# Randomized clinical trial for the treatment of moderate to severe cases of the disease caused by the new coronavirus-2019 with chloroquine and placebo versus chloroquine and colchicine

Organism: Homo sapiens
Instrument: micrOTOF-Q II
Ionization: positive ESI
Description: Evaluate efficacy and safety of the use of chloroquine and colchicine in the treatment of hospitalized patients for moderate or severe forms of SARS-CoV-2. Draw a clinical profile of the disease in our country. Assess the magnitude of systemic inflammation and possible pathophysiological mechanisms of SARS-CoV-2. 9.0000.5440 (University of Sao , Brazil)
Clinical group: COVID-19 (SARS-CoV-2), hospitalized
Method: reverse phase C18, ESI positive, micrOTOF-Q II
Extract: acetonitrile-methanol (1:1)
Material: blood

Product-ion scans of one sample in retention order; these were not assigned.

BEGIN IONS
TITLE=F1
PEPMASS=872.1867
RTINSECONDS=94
132.061 185
136.061 190
187.196 136
293.099 999
294.087 140
349.023 154
580.098 425
581.088 642
582.115 416
598.496 181
END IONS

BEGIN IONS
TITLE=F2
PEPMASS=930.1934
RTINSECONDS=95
160.059 282
293.107 999
294.099 625
349.036 233
638.102 211
638.327 189
639.111 753
640.108 563
641.106 753
699.002 242
END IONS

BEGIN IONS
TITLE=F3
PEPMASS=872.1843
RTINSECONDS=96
102.047 117
103.058 183
236.097 117
261.045 106
293.096 999
295.097 185
346.037 103
580.075 377
581.096 485
582.109 340
END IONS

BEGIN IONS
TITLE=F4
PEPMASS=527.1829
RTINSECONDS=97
102.052 999
103.055 51
110.066 52
114.051 114
132.063 748
160.078 94
191.771 45
235.114 77
293.096 396
302.013 47
END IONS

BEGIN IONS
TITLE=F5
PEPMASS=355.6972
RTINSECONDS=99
95.053 91
110.070 999
111.065 102
113.065 80
122.066 91
271.173 100
286.135 180
300.129 89
318.052 85
327.009 82
END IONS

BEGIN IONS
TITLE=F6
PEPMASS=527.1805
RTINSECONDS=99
101.051 61
102.053 999
114.051 223
132.058 168
133.069 64
235.097 87
293.091 360
294.116 115
346.011 58
473.941 61
END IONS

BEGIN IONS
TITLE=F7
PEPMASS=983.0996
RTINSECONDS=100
293.094 999
294.106 216
303.029 122
346.003 143
348.008 178
603.034 117
691.006 109
692.032 110
693.018 175
694.021 257
END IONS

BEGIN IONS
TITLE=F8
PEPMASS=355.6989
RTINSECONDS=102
93.037 239
99.052 98
110.069 999
132.055 121
164.112 106
296.985 108
297.973 128
309.000 138
312.019 165
342.195 108
END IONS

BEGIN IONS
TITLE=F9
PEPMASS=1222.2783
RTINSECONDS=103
293.097 999
294.101 130
295.102 26
349.010 17
638.103 53
639.111 22
928.185 15
930.192 299
931.192 130
932.211 33
END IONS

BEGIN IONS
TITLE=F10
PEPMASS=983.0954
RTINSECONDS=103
132.058 309
293.090 999
294.094 233
347.016 291
603.018 230
604.026 235
647.030 267
691.010 283
692.025 322
694.023 293
END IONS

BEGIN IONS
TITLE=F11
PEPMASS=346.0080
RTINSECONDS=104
97.068 215
99.088 120
100.952 84
111.090 224
112.100 451
113.100 211
258.026 380
302.017 999
303.021 201
346.003 80
END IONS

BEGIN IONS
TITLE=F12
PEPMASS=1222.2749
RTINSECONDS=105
293.097 999
294.102 86
295.097 24
585.180 18
638.105 83
639.102 29
928.188 26
930.186 327
931.186 134
932.189 44
END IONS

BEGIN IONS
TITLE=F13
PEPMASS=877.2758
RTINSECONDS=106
186.824 73
278.243 96
293.094 999
294.000 104
294.101 553
295.107 251
298.029 71
315.083 99
482.425 121
589.731 76
END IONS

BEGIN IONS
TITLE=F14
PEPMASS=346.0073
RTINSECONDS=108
95.058 116
97.065 116
99.086 219
111.099 193
112.100 701
133.985 63
258.025 229
300.024 64
302.018 999
303.020 155
END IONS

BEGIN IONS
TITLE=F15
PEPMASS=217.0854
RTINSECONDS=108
102.051 999
113.982 62
116.065 443
128.842 206
END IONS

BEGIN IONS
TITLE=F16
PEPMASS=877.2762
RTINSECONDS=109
132.085 41
233.265 30
248.863 26
293.096 999
293.348 52
294.098 846
295.096 242
295.236 37
348.053 61
796.889 54
END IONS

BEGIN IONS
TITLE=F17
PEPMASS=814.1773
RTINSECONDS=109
104.100 495
235.088 373
293.095 318
347.017 476
478.078 392
522.042 541
523.084 999
580.129 299
581.140 271
638.084 439
END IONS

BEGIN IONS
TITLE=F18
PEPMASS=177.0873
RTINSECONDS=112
82.479 328
93.070 410
102.051 999
103.445 139
110.732 82
131.769 98
END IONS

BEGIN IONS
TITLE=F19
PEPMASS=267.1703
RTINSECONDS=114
91.049 62
93.059 64
105.075 76
107.043 80
108.082 47
116.108 52
121.060 109
132.052 53
133.057 64
267.169 999
END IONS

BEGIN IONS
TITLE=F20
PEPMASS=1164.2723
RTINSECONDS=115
293.098 999
294.100 109
527.186 35
580.092 150
585.187 275
870.185 32
872.185 407
873.178 156
874.197 65
877.268 39
END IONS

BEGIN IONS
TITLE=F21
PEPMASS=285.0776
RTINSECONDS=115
91.042 33
94.958 45
104.042 38
113.019 33
119.079 29
123.007 41
132.065 39
255.125 28
257.079 67
285.075 999
END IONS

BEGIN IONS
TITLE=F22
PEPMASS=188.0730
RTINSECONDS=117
90.040 94
91.036 81
97.071 68
102.053 999
115.056 156
116.084 96
117.057 55
118.060 340
132.067 98
143.067 107
END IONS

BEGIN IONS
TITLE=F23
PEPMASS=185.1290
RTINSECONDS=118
95.054 192
97.071 507
98.058 999
99.883 64
115.053 283
125.979 112
126.084 759
129.025 85
129.960 59
END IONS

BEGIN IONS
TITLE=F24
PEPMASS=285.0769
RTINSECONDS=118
57.070 35
104.045 112
116.045 64
118.062 77
130.962 47
143.056 35
154.034 28
193.086 32
259.068 52
285.079 999
END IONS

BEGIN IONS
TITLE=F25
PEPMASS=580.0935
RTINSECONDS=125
102.052 593
114.055 122
132.058 393
143.072 68
235.104 77
293.098 999
299.919 102
349.025 68
387.151 72
418.152 74
END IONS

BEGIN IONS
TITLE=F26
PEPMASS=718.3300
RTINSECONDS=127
112.108 105
293.093 97
303.201 101
357.180 95
555.241 141
572.251 305
573.253 244
700.328 97
701.315 118
718.330 999
END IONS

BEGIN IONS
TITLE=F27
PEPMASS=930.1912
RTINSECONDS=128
104.970 83
249.100 73
293.096 999
294.094 149
351.009 62
527.397 67
638.082 64
639.104 417
640.112 398
641.109 327
END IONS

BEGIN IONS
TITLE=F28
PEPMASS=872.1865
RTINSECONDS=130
103.054 227
293.095 999
306.039 64
348.999 244
536.084 119
579.124 71
580.067 176
581.119 308
582.091 264
857.063 105
END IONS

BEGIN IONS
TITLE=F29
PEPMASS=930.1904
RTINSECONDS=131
293.093 999
294.100 366
295.113 108
586.847 79
639.107 230
640.108 233
641.131 67
694.149 44
756.195 50
872.154 62
END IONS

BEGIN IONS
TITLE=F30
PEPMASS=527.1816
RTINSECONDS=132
102.052 999
103.052 58
112.099 66
114.053 136
132.066 440
133.066 59
235.086 114
262.117 63
293.100 498
294.108 108
END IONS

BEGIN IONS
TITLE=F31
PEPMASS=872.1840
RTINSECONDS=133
173.936 141
293.107 999
295.126 141
315.084 180
581.099 288
582.108 390
583.083 312
602.111 263
640.100 234
803.425 166
END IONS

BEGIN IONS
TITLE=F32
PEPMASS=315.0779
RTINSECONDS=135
69.080 101
256.863 217
257.096 246
271.053 637
289.059 999
END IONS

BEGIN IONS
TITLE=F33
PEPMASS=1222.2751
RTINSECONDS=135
293.097 999
294.102 83
295.099 20
638.094 83
639.111 30
928.195 26
929.188 27
930.188 407
931.191 149
932.184 29
END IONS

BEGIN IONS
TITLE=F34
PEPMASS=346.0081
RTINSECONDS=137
97.072 254
97.966 97
99.089 106
111.089 237
112.097 999
116.067 86
133.987 112
258.029 243
302.018 745
303.021 147
END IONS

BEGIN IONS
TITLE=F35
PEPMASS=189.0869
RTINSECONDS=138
96.090 260
97.070 237
102.057 999
END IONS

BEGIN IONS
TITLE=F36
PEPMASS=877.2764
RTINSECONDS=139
114.951 80
130.035 98
160.082 213
293.108 999
294.107 959
294.924 120
295.107 449
414.040 146
470.266 120
759.083 107
END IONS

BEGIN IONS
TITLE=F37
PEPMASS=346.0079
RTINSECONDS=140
97.072 311
99.085 85
111.091 121
112.099 772
128.972 61
145.013 69
258.038 116
299.054 56
302.022 999
303.025 223
END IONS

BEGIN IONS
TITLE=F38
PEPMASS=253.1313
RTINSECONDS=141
45.312 59
103.035 999
114.543 34
121.082 127
END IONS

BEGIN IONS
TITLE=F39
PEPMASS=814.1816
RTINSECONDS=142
102.051 610
293.105 999
295.088 225
349.025 190
361.819 205
442.111 282
522.094 666
523.112 594
525.096 717
638.083 292
END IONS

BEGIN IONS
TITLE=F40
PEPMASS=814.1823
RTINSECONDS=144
102.060 157
106.006 145
293.094 999
294.120 297
346.999 230
522.101 406
523.095 369
525.101 400
580.094 484
756.188 285
END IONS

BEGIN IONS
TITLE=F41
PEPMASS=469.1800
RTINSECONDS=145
102.048 295
114.048 45
132.062 115
275.134 43
279.123 38
293.097 999
294.084 108
330.042 39
395.820 44
432.918 47
END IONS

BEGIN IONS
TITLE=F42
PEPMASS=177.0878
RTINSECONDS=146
102.053 999
102.999 83
103.062 150
113.065 160
END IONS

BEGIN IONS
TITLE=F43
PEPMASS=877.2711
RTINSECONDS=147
292.006 247
292.804 45
293.093 644
294.095 999
294.956 38
295.057 90
301.952 59
312.100 38
315.086 56
683.991 195
END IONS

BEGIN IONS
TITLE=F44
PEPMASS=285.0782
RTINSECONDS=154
91.052 33
92.055 39
113.021 41
117.060 53
123.012 39
123.100 31
125.014 39
199.948 37
257.079 35
285.077 999
END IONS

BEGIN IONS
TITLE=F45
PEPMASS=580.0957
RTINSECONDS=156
102.050 469
114.085 70
132.067 351
160.068 284
235.086 89
292.938 61
293.097 999
295.094 169
301.010 144
349.009 287
END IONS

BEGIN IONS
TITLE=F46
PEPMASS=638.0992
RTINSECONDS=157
114.062 21
132.066 124
160.058 62
292.958 14
293.095 999
294.097 132
295.103 39
347.023 14
END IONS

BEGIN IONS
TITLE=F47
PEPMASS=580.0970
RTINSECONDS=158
102.053 829
132.080 224
266.881 112
293.093 999
293.173 445
294.103 105
346.042 145
347.000 134
349.007 170
485.379 116
END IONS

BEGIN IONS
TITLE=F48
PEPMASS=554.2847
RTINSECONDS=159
93.039 132
110.065 309
132.054 66
263.973 86
293.091 111
297.070 96
305.229 61
352.160 86
423.201 93
554.289 999
END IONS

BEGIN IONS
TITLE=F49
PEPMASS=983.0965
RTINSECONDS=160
259.031 141
293.093 999
294.095 172
347.017 278
349.016 165
604.087 161
647.044 189
692.011 679
694.030 254
806.898 155
END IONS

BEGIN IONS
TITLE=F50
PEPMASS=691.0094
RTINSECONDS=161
98.055 149
282.057 149
305.012 163
346.016 372
347.017 202
573.025 216
603.025 524
644.991 199
647.019 999
648.036 193
END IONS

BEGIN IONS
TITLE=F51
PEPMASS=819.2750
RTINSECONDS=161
177.825 215
235.121 300
256.294 307
293.091 999
527.176 215
527.377 161
600.023 238
719.404 169
719.733 315
767.242 161
END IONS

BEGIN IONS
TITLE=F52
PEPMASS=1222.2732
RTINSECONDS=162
293.095 999
294.095 99
347.017 27
638.098 111
639.086 31
814.165 17
930.194 318
931.187 112
932.199 36
933.252 21
END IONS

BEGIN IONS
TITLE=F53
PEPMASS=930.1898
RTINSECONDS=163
293.099 999
294.098 442
295.103 334
349.020 363
577.888 155
638.083 298
639.100 862
640.120 471
641.113 359
642.102 155
END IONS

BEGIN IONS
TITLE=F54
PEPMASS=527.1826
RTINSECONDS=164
102.051 999
103.053 167
114.053 163
132.062 48
213.264 77
293.094 285
295.093 42
298.238 65
315.224 46
349.307 44
END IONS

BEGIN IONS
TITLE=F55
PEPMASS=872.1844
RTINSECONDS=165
244.779 42
293.095 999
355.082 46
436.962 85
580.099 332
581.078 339
581.907 52
583.123 143
650.022 120
686.542 65
END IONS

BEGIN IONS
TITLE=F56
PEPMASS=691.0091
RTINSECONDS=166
112.094 413
132.060 442
288.949 456
303.014 420
346.005 912
347.009 999
585.015 528
603.021 941
647.058 861
648.045 463
END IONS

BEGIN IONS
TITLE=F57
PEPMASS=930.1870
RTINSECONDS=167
132.067 113
293.095 999
294.093 213
296.111 76
349.013 142
480.093 78
638.113 119
639.100 151
640.113 172
641.111 225
END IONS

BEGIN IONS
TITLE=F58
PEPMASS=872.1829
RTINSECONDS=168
235.084 319
293.100 999
294.108 311
580.104 604
580.266 285
581.089 663
582.091 562
604.033 260
640.137 277
680.681 353
END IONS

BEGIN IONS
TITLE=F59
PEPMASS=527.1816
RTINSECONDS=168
97.062 153
102.050 999
115.054 93
132.066 310
160.058 203
235.094 104
293.096 667
294.103 124
327.962 95
387.317 91
END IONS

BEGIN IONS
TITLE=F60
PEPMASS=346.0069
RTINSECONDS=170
97.070 252
99.084 100
111.095 83
112.098 186
113.098 71
115.975 52
145.988 86
258.031 188
302.014 999
303.017 174
END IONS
